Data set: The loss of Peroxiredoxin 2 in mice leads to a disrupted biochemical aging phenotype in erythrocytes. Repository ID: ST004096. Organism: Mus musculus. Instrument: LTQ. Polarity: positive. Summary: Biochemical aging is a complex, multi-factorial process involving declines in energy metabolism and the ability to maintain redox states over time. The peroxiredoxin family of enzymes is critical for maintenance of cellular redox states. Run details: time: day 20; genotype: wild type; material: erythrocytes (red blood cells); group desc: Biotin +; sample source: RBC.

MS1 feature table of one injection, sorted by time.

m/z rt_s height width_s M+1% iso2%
411.6 27 1.5e4 19 - -
166.1 32 7.6e4 4 - -
165.0 32 7.1e4 4 - -
149.0 32 6.3e4 4 - -
234.1 32 5.3e4 4 - -
138.2 32 4.7e4 3 - -
136.3 32 3.5e4 9 - -
179.0 32 2.9e4 5 - -
120.2 32 2.7e4 4 - -
162.2 32 1.9e4 4 - -
134.1 32 1.9e4 4 - -
161.1 32 1.5e4 6 - -
150.2 33 5.2e4 4 - -
119.0 34 8.9e4 4 - -
139.0 34 7.0e4 4 - -
164.2 34 3.4e4 4 - -
299.2 34 1.2e4 7 - -
133.1 34 8.9e4 4 - -
146.2 34 7.7e4 5 - -
157.1 35 4.6e4 7 - -
239.1 35 3.2e4 4 20 -
221.0 35 1.9e4 4 - -
340.8 35 1.7e4 2 - -
373.0 35 1.5e4 3 18 -
273.1 35 1.2e4 4 - -
173.1 35 4.8e4 10 - -
356.9 35 1.6e4 2 15 -
289.0 35 1.5e4 3 - -
304.9 35 1.2e4 3 - -
255.1 36 2.2e4 6 - -
576.7 36 1.5e4 2 - -
717.8 36 1.2e4 1 - -
298.2 36 3.1e4 4 - -
140.1 36 1.5e4 3 - -
379.8 36 1.5e4 4 - -
634.6 36 2.9e4 5 - -
160.1 36 1.6e4 9 - -
498.8 37 3.4e4 5 - -
141.2 37 3.0e4 7 - -
860.5 37 2.4e4 3 - -
237.1 37 1.8e4 6 - -
430.8 37 6.5e4 4 - -
362.8 37 5.5e4 5 - -
566.7 37 3.8e4 4 - -
662.4 37 2.9e4 3 - -
531.7 37 2.9e4 3 - -
208.2 37 2.8e4 6 - -
920.5 37 2.2e4 3 - -
447.9 37 1.5e4 3 - -
888.5 37 1.3e4 3 - -
516.8 37 1.3e4 3 - -
802.5 37 6.5e4 4 23 -
177.0 37 6.3e4 5 - -
870.6 37 5.7e4 3 20 -
581.6 37 3.5e4 4 - -
876.5 37 2.7e4 3 - -
954.5 37 2.6e4 3 20 -
903.4 37 2.4e4 3 71 -
843.6 37 2.3e4 2 - -
538.5 37 2.0e4 3 - -
244.0 37 1.9e4 5 - -
380.8 37 1.8e4 5 - -
878.6 37 1.7e4 3 - -
565.9 37 1.4e4 4 - -
895.8 37 1.2e4 2 - -
650.6 38 7.9e4 4 13 20
850.4 38 6.9e4 3 38 -
548.7 38 6.7e4 2 - -
564.6 38 6.2e4 2 - -
718.6 38 4.8e4 4 22 -
664.5 38 3.9e4 3 - -
433.2 38 3.8e4 3 27 -
631.4 38 3.3e4 3 - -
512.5 38 3.1e4 3 - -
724.7 38 2.7e4 2 - -
623.3 38 2.6e4 2 - -
792.8 38 2.5e4 2 - -
884.5 38 2.4e4 2 - -
708.7 38 2.3e4 3 - -
702.6 38 2.3e4 3 - -
936.5 38 2.2e4 2 - -
513.4 38 1.8e4 3 - -
539.4 38 1.4e4 3 - -
442.8 38 1.3e4 3 - -
734.6 38 9.2e4 4 20 -
632.6 38 8.9e4 2 22 -
818.4 38 8.6e4 3 37 -
714.5 38 7.6e4 3 40 -
646.5 38 7.6e4 3 28 -
732.5 38 7.6e4 2 38 -
648.6 38 7.4e4 2 27 -
358.8 38 7.0e4 3 - -
260.9 38 6.7e4 4 - -
700.6 38 6.2e4 2 31 -
245.0 38 5.9e4 5 - -
886.5 38 5.7e4 4 - -
209.1 38 5.4e4 8 - -
800.5 38 5.2e4 2 35 -
802.0 38 5.2e4 2 - -
784.5 38 5.1e4 2 41 -
412.7 38 5.0e4 3 - -
902.5 38 4.8e4 3 31 -
532.7 38 4.8e4 4 - -
716.5 38 4.7e4 3 - -
580.6 38 4.6e4 3 - -
798.5 38 4.6e4 2 - -
640.6 38 4.5e4 2 - -
836.5 38 4.4e4 3 - -
290.9 38 4.2e4 3 - -
852.5 38 4.0e4 2 35 -
866.4 38 3.8e4 3 - -
786.6 38 3.8e4 4 - -
820.5 38 3.8e4 3 42 -
918.4 38 3.8e4 2 - -
809.5 38 3.6e4 1 68 -
657.5 38 3.4e4 2 - -
742.4 38 3.2e4 1 - -
656.5 38 3.2e4 2 - -
606.4 38 3.1e4 3 - -
709.6 38 3.0e4 2 40 -
658.6 38 3.0e4 2 22 -
622.5 38 3.0e4 3 - -
910.6 38 2.8e4 2 - -
774.6 38 2.8e4 2 63 -
428.6 38 2.6e4 3 - -
442.5 38 2.5e4 3 - -
816.5 38 2.5e4 3 - -
514.0 38 2.3e4 2 - -
844.6 38 2.3e4 3 - -
638.6 38 2.2e4 3 - -
793.7 38 2.2e4 2 - -
624.7 38 2.2e4 3 62 -
555.5 38 2.1e4 3 - -
952.6 38 2.1e4 2 - -
894.4 38 2.0e4 2 - -
556.6 38 1.6e4 3 - -
814.3 38 1.6e4 2 - -
922.3 38 1.5e4 3 - -
970.4 38 1.5e4 3 - -
608.5 38 1.4e4 3 56 -
912.6 38 1.2e4 2 - -
777.6 38 1.2e4 3 - -
125.0 39 7.2e4 4 - -
578.6 39 6.9e4 2 25 -
344.7 39 6.7e4 3 - -
600.6 39 5.3e4 3 29 -
496.6 39 5.0e4 3 33 -
510.6 39 4.3e4 3 - -
672.6 39 4.1e4 2 - -
690.5 39 4.0e4 3 - -
808.6 39 3.7e4 1 - -
606.7 39 3.7e4 4 60 -
730.4 39 3.4e4 2 - -
691.5 39 3.2e4 3 71 -
706.7 39 3.2e4 3 - -
674.7 39 3.1e4 3 69 -
588.4 39 3.1e4 2 - -
554.6 39 3.1e4 2 - -
673.6 39 3.1e4 2 - -
594.5 39 2.8e4 3 - -
574.6 39 2.7e4 3 - -
573.7 39 2.7e4 3 - -
360.7 39 2.7e4 3 - -
740.5 39 2.5e4 3 - -
448.8 39 2.4e4 5 - -
596.6 39 2.3e4 4 - -
557.7 39 2.3e4 2 - -
748.7 39 2.2e4 3 - -
506.2 39 2.1e4 2 40 -
526.6 39 2.0e4 2 - -
877.8 39 2.0e4 3 - -
770.5 39 2.0e4 3 - -
839.8 39 1.9e4 2 - -
591.4 39 1.8e4 2 - -
726.6 39 1.6e4 2 - -
432.6 39 1.5e4 3 - -
540.0 39 1.4e4 3 - -
728.5 39 1.3e4 2 - -
747.7 39 1.2e4 2 - -
220.1 39 7.2e4 1 - -
211.2 39 6.7e4 2 - -
552.5 39 4.9e4 1 - -
520.6 39 4.6e4 1 23 -
686.7 39 3.6e4 1 - -
568.7 39 3.5e4 1 31 -
536.6 39 3.5e4 1 - -
688.5 39 3.5e4 2 32 -
213.2 39 3.5e4 1 - -
522.8 39 3.1e4 2 23 -
736.6 39 3.1e4 3 - -
484.7 39 3.0e4 1 - -
265.0 39 3.0e4 2 - -
720.5 39 2.7e4 3 - -
846.8 39 2.5e4 3 - -
604.2 39 2.5e4 1 - -
685.6 39 2.4e4 4 - -
570.6 39 2.4e4 2 - -
332.6 39 2.4e4 1 - -
756.3 39 2.3e4 3 - -
642.0 39 2.2e4 3 - -
